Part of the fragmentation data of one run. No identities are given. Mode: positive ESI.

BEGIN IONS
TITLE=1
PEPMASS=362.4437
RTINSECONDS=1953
221.2582 100
177.0819 37
243.1478 27
243.7901 16
340.1949 10
155.0456 8
319.8650 6
177.8847 5
340.9573 5
END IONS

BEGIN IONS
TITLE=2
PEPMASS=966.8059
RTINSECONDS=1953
947.6997 100
948.7390 54
949.7083 12
357.2804 6
313.2742 5
265.2224 4
309.2731 4
353.2041 4
723.4997 3
529.3946 3
485.3676 3
397.3756 3
441.2216 3
950.7449 3
903.5905 2
221.2182 2
END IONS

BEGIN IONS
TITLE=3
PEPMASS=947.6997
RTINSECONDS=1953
723.4518 100
357.3561 93
313.1688 67
265.2449 63
903.7127 58
309.3704 54
529.4356 49
859.6750 47
441.1950 46
353.2814 42
397.2300 40
221.1558 35
485.3532 32
815.6679 29
904.4877 24
573.3187 24
683.6661 20
617.5760 19
661.4130 19
724.5842 18
356.7346 17
401.0890 17
END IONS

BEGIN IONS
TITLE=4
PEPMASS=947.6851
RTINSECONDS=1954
357.2328 100
723.6021 77
441.2948 69
309.2286 65
313.3796 62
859.6420 60
353.3073 57
903.6722 46
397.2190 43
265.2383 40
529.3474 33
573.4944 26
771.6328 26
485.5600 24
617.4625 23
665.4244 22
358.4055 19
221.1083 19
621.4816 19
860.6550 16
577.2199 15
709.4345 15
END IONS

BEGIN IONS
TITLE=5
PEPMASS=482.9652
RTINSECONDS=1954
362.4403 100
370.7780 39
221.1474 17
371.4529 16
474.5393 14
229.8224 13
265.1483 12
341.7744 11
313.3441 9
357.3453 8
243.1506 7
251.7527 7
177.1693 7
199.1717 6
207.8280 6
319.9631 6
385.9322 6
459.3747 6
342.3794 5
353.2110 4
460.7331 4
309.2389 4
END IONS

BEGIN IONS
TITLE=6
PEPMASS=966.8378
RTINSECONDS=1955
947.6688 100
948.6474 53
949.6537 13
357.4167 5
313.2492 5
723.6197 4
309.2982 4
353.1895 4
265.2719 3
397.2738 3
950.7670 3
485.4031 3
441.3903 3
221.2646 3
859.6562 2
903.6121 2
END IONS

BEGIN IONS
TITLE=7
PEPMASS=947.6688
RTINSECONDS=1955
723.4071 100
357.1771 81
313.3127 67
353.3049 61
309.2972 57
441.2322 54
265.2910 54
903.6775 49
859.6758 46
397.3397 40
221.2333 37
573.4107 35
529.4128 30
904.7595 27
639.5447 26
724.4025 25
683.5484 21
771.5071 21
485.4326 18
815.5967 18
665.6345 17
445.1600 17
END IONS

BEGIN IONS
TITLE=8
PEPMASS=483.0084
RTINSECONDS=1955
370.9458 100
341.9681 33
221.1505 30
229.8256 25
384.3167 23
243.3049 19
265.2464 18
273.7302 17
133.0703 16
251.8139 15
357.2741 14
313.3055 13
459.4348 12
207.8129 12
460.7617 11
319.7992 11
385.8492 8
309.1862 8
371.9774 7
438.9100 7
465.3539 7
473.7925 7
END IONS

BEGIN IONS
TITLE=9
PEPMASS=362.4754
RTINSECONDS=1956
221.2246 100
243.2645 42
177.2004 42
133.0732 22
340.2835 15
265.2916 15
318.2377 11
319.1857 6
195.1662 6
319.8309 4
200.1106 3
296.1417 3
222.2250 2
END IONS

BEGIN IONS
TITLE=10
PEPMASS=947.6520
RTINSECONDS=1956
357.2270 100
723.6271 99
313.3672 84
859.5715 72
309.2864 72
529.3672 66
265.1981 62
903.5866 53
397.2583 49
353.2555 47
221.2724 42
485.2985 33
441.4147 31
860.7686 29
771.7276 28
683.6058 26
573.4821 25
815.7524 24
617.3209 24
904.7336 23
621.4067 22
724.4152 20
END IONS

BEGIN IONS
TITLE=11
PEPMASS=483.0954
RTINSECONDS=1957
370.9114 100
474.4703 36
221.2295 33
341.9014 27
265.2738 18
273.7915 18
313.3332 15
251.8383 14
357.2238 13
177.1449 13
363.9745 11
133.1019 11
459.3523 10
199.1840 10
319.7308 10
385.9454 9
353.3032 9
309.0544 8
207.7601 8
460.6815 7
461.4196 6
363.3041 6
END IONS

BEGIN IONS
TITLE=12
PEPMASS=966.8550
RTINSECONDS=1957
947.6834 100
948.6768 52
949.6323 13
357.2666 6
313.2124 5
353.4012 4
309.2952 4
723.6313 4
441.4639 3
950.7756 3
265.3103 3
485.3350 2
221.1666 2
397.2838 2
859.6472 2
903.6304 2
573.4216 2
END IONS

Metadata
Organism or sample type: Natrarchaeobius haloalkaliphilus
Acquired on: LTQ XL
Sample: material: archaeal biomass lipid extract; setting: hypersaline lake isolate
Data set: Lipidome of archaea From Hypersaline Lakes2
Tags: amylolytic natronoarchaea, sulfur-respiring haloarchaea, hypersaline lakes, lipids, archaea
